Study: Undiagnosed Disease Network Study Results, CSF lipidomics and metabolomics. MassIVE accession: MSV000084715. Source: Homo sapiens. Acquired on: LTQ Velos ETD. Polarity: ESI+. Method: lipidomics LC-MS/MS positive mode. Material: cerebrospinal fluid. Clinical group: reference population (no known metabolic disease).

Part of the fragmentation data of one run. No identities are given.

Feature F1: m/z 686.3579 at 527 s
mz,intensity
265.1763,2
277.2267,2
397.3069,2
431.2001,12
440.5026,2
459.2690,7
473.8980,2
543.4126,3
549.5707,3
558.3029,2
563.4530,2
566.3938,2
569.3284,2
574.3779,2
588.5267,2
598.3383,2
608.6062,3
609.5549,5
612.3850,3
617.6346,3
626.1887,8
627.3959,17
628.3954,5
630.4117,11
634.8748,2
643.6101,2
650.5548,7
651.6226,4
654.5045,2
656.5202,2
668.3456,46
669.4501,100
670.1712,4

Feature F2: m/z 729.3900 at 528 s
mz,intensity
267.0613,5
297.2038,2
405.3866,3
428.0348,3
430.2432,3
477.2446,3
559.3946,3
583.1671,3
599.2513,3
610.7857,3
613.2747,15
614.4010,17
621.7023,3
644.5721,14
645.7181,3
653.4859,3
655.3928,5
660.6211,3
661.4781,5
663.5272,3
669.3696,71
670.3976,100
671.4655,47
673.6001,4
684.8254,7
685.4958,5
691.8660,10
693.2055,7
693.8148,3
694.6008,8
697.6904,4
699.5801,12
710.8480,7
711.6779,14
712.7592,4
719.3602,3

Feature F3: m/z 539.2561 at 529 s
mz,intensity
131.0339,5
141.1229,2
144.0186,2
159.0641,45
174.9965,16
231.0150,32
253.0899,17
287.1046,3
483.1567,100

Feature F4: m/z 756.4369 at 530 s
mz,intensity
366.2029,5
451.1547,5
453.2603,6
519.4316,5
538.2235,15
543.0793,5
549.8633,10
597.3780,6
601.2069,7
613.2413,30
656.2788,13
667.4616,10
669.2554,100
670.3388,15
671.3217,17
671.9791,8
677.6143,6
680.4117,7
695.7079,7
696.5596,31
697.4180,29
698.3734,42
699.4683,20
707.3353,9
710.9435,12
713.5286,18
717.7388,5
720.4760,9
724.4692,12
726.7070,6
730.5489,16
737.2890,18
738.4243,23
739.3951,35
741.2771,6
756.4302,66

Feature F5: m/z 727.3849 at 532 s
mz,intensity
253.0267,8
327.1894,5
339.1715,11
371.4160,3
373.3229,5
380.8746,8
390.0264,9
391.1421,3
401.4282,5
403.2346,2
415.0580,7
429.3716,3
451.2944,5
481.5002,6
533.2793,6
561.1028,5
590.3557,4
594.3459,4
597.6402,12
611.4308,16
615.0338,3
627.1883,3
638.4453,11
642.0729,13
643.6286,7
653.2736,8
654.2856,7
664.0394,13
667.3496,29
669.3355,100
683.4271,7
691.4351,5
695.4855,10
696.2262,7
709.4059,23
710.6888,3

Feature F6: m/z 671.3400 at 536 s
mz,intensity
181.0264,20
182.0300,5
183.0299,2
189.0319,2
227.0470,3
245.0943,6
246.0990,4
281.0954,2
283.1096,8
284.1125,6
285.1156,4
313.1202,17
314.1236,21
315.1258,7
369.1832,44
370.1864,65
371.1889,44
384.1990,2
427.0456,3
503.0810,3
503.1447,3
557.2065,7
558.2104,38
559.2123,45
613.2645,5
614.2737,49
615.2749,100
671.3369,50

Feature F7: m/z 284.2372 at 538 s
mz,intensity
84.1079,3
100.9087,3
123.0046,15
124.0670,4
128.1699,3
133.0214,3
155.0789,3
163.1936,6
168.1552,3
177.0914,3
178.0228,6
188.1451,6
192.0858,6
196.1084,12
199.1364,9
200.1252,13
204.0651,7
208.1923,4
210.0787,6
211.1428,5
224.2282,18
225.0948,12
226.0985,13
238.2236,11
241.1187,4
242.1212,12
243.0820,7
247.2922,13
248.2827,24
249.2932,16
252.2908,8
256.2617,4
257.1322,4
266.2410,100
267.1418,48

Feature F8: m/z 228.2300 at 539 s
mz,intensity
56.9996,3
73.9664,2
97.0237,4
100.0472,6
102.0424,26
125.1146,8
133.1189,4
136.0594,2
142.0998,2
156.1164,4
168.9426,24
170.0884,50
171.0873,3
182.2090,16
187.1555,6
193.2287,100
193.8883,2
200.2375,5
201.0854,3
205.9517,3
210.1786,58
211.2095,88

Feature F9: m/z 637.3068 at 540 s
mz,intensity
337.0242,7
353.1881,5
393.0869,17
469.1177,5
525.1799,40
581.2422,100
637.3001,12

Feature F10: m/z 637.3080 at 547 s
mz,intensity
165.0315,14
229.0995,3
239.0839,2
241.0632,7
297.1257,12
337.0248,5
353.1884,100
354.1909,3
393.0875,11
469.1156,3
525.1675,19
525.2318,19
581.2313,35
581.2916,71
582.2953,4

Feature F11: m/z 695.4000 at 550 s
mz,intensity
353.1885,6
581.2794,16
637.3427,100
695.3945,47

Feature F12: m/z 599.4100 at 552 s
mz,intensity
133.0860,10
164.1148,2
166.0739,2
177.1122,4
184.2158,2
219.1746,94
220.1779,100
221.1811,38
230.0072,2
313.1216,2
371.2270,2
543.1923,7

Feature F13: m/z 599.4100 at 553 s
mz,intensity
204.2274,3
219.1471,93
220.1251,100
221.1095,40
524.6500,2
525.3523,3
526.2616,7
539.1915,3
543.2015,3
581.3221,35
582.2963,48

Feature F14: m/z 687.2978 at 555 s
mz,intensity
147.1172,2
198.9927,22
239.0473,3
331.0867,28
387.1497,71
388.1531,2
519.1111,16
575.1740,82
576.1769,4
631.2366,100
632.2433,5
687.2996,23

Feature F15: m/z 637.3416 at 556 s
mz,intensity
165.0314,14
229.0995,3
239.0835,2
241.0630,8
297.1255,13
337.0244,4
353.1883,100
393.0871,10
469.1152,3
525.1673,18
525.2310,19
581.2184,33
581.2926,75
637.3449,94

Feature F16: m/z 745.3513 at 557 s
mz,intensity
239.1709,8
302.3113,6
411.4320,16
470.1768,6
485.3064,8
499.0350,8
517.3525,6
519.4343,8
523.5269,9
541.0186,9
555.3423,7
618.2056,6
621.4681,6
625.2840,6
645.6709,6
655.3735,6
657.4393,6
659.2811,7
660.5095,19
664.0319,6
669.1907,8
673.2516,7
685.4156,27
687.2448,44
689.5230,13
691.9432,8
700.4585,7
701.3955,21
702.5765,57
705.9003,8
706.5215,13
707.1667,18
716.6974,10
718.8951,31
727.3589,100
728.7076,42

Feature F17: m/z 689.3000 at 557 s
mz,intensity
147.1171,2
198.9926,8
200.9895,16
239.0468,3
245.0942,2
331.0866,6
332.0898,5
333.0838,21
387.1496,11
388.1529,17
389.1467,57
520.1146,4
521.1087,14
575.1749,5
576.1771,21
577.1713,78
631.2327,3
632.2399,27
633.2346,100
689.2981,23

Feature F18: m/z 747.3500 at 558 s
mz,intensity
301.1551,3
336.7616,5
396.9211,3
441.2327,5
465.0215,7
469.3622,9
517.2158,8
521.2388,4
544.9371,3
552.9929,4
559.5275,5
586.0868,4
616.4262,7
617.1780,3
629.2125,3
653.6078,4
654.7734,4
657.9612,4
662.2751,6
663.1241,7
670.4150,3
687.2603,66
688.3082,26
689.2616,14
694.6030,3
703.6119,29
704.6044,8
709.3588,5
710.9926,9
717.4875,5
727.3640,4
728.5192,9
729.5842,42
730.3060,100
735.5643,28
738.8168,4

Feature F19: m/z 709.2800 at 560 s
mz,intensity
463.1660,1
651.3217,22
659.2886,1
709.2808,100

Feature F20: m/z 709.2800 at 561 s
mz,intensity
651.3161,100
652.2981,7
659.2936,12

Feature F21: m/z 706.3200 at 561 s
mz,intensity
184.1021,2
516.4025,3
577.3314,6
621.1283,6
632.3525,2
633.3767,4
646.5001,9
650.3268,4
671.1692,5
674.5472,2
676.0898,2
688.0407,3
689.3030,100
690.0340,4
691.6144,4

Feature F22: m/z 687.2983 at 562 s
mz,intensity
147.1172,2
198.9925,22
239.0471,3
331.0865,27
387.1495,70
519.1107,16
575.1735,82
631.2362,100
687.2992,22

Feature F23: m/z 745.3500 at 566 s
mz,intensity
268.1755,5
425.0222,5
435.1571,5
507.5385,9
559.2612,8
577.3324,7
597.5517,13
599.1317,6
613.3138,5
615.3330,7
629.3594,7
639.6059,6
651.5519,7
659.2332,27
660.2874,22
668.5845,6
673.2488,6
677.1123,6
682.4423,9
683.5526,6
684.8129,15
685.4817,47
686.5831,11
687.4375,15
688.4656,6
690.5056,5
699.4075,5
700.9190,7
701.5366,10
708.9838,14
709.6205,10
710.4135,5
713.5024,8
727.4782,100
728.5453,52
729.2652,6

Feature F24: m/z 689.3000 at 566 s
mz,intensity
147.1171,3
184.0732,2
198.9925,10
200.9894,24
239.0475,4
245.0942,2
331.0865,6
332.0898,6
333.0835,29
387.1494,10
388.1529,15
389.1465,71
520.1163,3
521.1085,19
575.1727,5
576.1765,17
577.1711,93
631.2368,2
632.2394,18
633.2345,100
689.2982,20

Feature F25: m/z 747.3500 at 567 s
mz,intensity
397.2081,4
421.1678,4
427.2812,4
442.3104,4
448.1191,4
466.0449,6
489.3748,4
544.2988,4
547.4888,5
559.4813,7
575.2105,5
627.6742,5
633.4204,7
643.6323,5
651.8730,5
659.3547,4
661.8873,6
662.5092,10
666.1530,4
670.4191,4
684.0802,6
687.3314,25
688.0316,6
688.7919,5
689.8153,10
692.2753,7
695.4681,14
703.3896,8
711.5304,4
712.8915,7
714.4675,6
715.7241,8
721.4678,5
729.4730,53
730.3760,100
739.2917,25

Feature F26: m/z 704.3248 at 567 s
mz,intensity
133.0869,8
160.8945,5
184.0734,100
185.0785,8
255.1142,5
293.8822,5
294.9132,5
301.2586,6
351.6527,6
696.6644,6

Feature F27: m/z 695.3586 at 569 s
mz,intensity
129.1032,3
133.0675,3
141.9285,3
169.1826,4
179.0696,3
184.0733,100
185.0771,11
318.8252,3
325.2194,3
446.2796,3
477.4899,4
607.4861,4
633.5721,3
663.7132,4

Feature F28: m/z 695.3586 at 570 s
mz,intensity
184.0952,100
185.0875,21
293.2716,14
327.2295,15
361.3764,19
437.2609,11
461.3886,10
505.4513,9
509.0608,9
511.7083,10
520.3345,12
554.6348,10
560.3435,15
565.4853,14
593.2966,9
597.2073,23
603.5800,10
605.5732,13
610.0228,26
611.1002,10
613.3232,14
621.2676,20
623.7798,12
627.0373,18
635.3218,41
637.3680,66
651.4637,20
656.8534,21
657.5131,17
659.2690,27
660.3813,13
665.5472,16
676.5636,27
677.4121,66
678.3275,24
686.6674,12

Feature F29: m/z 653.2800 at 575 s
mz,intensity
329.0979,8
385.1602,4
409.0641,6
541.1583,33
597.2211,100
653.2830,83

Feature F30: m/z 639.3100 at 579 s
mz,intensity
295.1307,2
338.0588,3
369.2307,3
393.2760,5
394.2513,5
395.1482,7
471.2564,3
525.4234,2
527.1661,5
554.2081,3
579.3364,5
581.2809,6
582.2927,28
583.3384,100
603.3010,3
621.2785,11
630.7081,4
